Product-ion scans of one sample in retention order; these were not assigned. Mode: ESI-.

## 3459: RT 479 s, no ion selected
strong (>30%): 255.200

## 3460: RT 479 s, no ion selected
strong (>30%): 255.200

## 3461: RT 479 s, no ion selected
strong (>30%): 255.200

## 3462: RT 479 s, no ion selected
strong (>30%): 288.290

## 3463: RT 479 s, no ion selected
strong (>30%): 241.200

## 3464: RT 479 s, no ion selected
strong (>30%): 241.000

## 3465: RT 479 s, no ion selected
strong (>30%): 255.200

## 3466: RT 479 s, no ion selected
strong (>30%): 255.200

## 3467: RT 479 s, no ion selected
strong (>30%): 255.200

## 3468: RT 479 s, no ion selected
strong (>30%): 255.200

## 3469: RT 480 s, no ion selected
strong (>30%): 288.290

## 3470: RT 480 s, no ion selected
strong (>30%): 241.200

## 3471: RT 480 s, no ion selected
strong (>30%): 241.000

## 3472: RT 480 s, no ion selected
strong (>30%): 255.200

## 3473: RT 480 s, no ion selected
strong (>30%): 255.200

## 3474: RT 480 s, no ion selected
strong (>30%): 255.200

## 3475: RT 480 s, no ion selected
strong (>30%): 255.200

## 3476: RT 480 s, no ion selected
strong (>30%): 288.290

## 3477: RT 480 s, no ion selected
strong (>30%): 241.200

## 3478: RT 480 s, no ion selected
strong (>30%): 241.000

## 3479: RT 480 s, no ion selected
strong (>30%): 255.200

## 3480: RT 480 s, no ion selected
strong (>30%): 255.200

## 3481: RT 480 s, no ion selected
strong (>30%): 255.200

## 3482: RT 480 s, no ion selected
strong (>30%): 255.200

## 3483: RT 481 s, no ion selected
strong (>30%): 288.290

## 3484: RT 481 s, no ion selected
strong (>30%): 241.200

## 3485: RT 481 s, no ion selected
strong (>30%): 241.000

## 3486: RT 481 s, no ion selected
strong (>30%): 255.200

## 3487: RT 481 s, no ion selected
strong (>30%): 255.200

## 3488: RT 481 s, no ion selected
strong (>30%): 255.200

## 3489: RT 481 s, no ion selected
strong (>30%): 255.200

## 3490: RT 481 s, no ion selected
strong (>30%): 288.290

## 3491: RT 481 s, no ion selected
strong (>30%): 241.200

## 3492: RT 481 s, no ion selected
strong (>30%): 241.000

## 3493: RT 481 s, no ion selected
strong (>30%): 255.200

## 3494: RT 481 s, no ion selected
strong (>30%): 255.200

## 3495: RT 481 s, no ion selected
strong (>30%): 255.200

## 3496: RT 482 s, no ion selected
strong (>30%): 255.200

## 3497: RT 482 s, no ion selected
strong (>30%): 288.290

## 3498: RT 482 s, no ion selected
strong (>30%): 241.200

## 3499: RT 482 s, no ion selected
strong (>30%): 241.000

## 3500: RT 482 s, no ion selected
strong (>30%): 255.200

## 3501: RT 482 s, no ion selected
strong (>30%): 255.200

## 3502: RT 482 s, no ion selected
strong (>30%): 255.200

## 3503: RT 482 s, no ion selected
strong (>30%): 255.200

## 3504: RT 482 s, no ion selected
strong (>30%): 288.290

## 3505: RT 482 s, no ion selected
strong (>30%): 241.200

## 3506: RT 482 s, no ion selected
strong (>30%): 241.000

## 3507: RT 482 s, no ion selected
strong (>30%): 255.200

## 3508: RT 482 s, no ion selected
strong (>30%): 255.200

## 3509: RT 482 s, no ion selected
strong (>30%): 255.200

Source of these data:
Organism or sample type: Mus musculus
MS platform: Agilent 6460 QQQ
Study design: Mouse liver metabolites were mixed with condensates of the MED1 low-complexity domain and phage lambda RNA. Input, aqueous and condensate phases were compared to quantify phospholipid enrichment using isotope-labelled standards. Subsets varied the timing of metabolite addition and the heat step.
Metabolite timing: added before incubation
Treatment: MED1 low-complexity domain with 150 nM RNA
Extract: no heat step
Material: liver metabolite extract with MED1 condensates
Method: standard dilution 1 in 20
Fraction: input
Study: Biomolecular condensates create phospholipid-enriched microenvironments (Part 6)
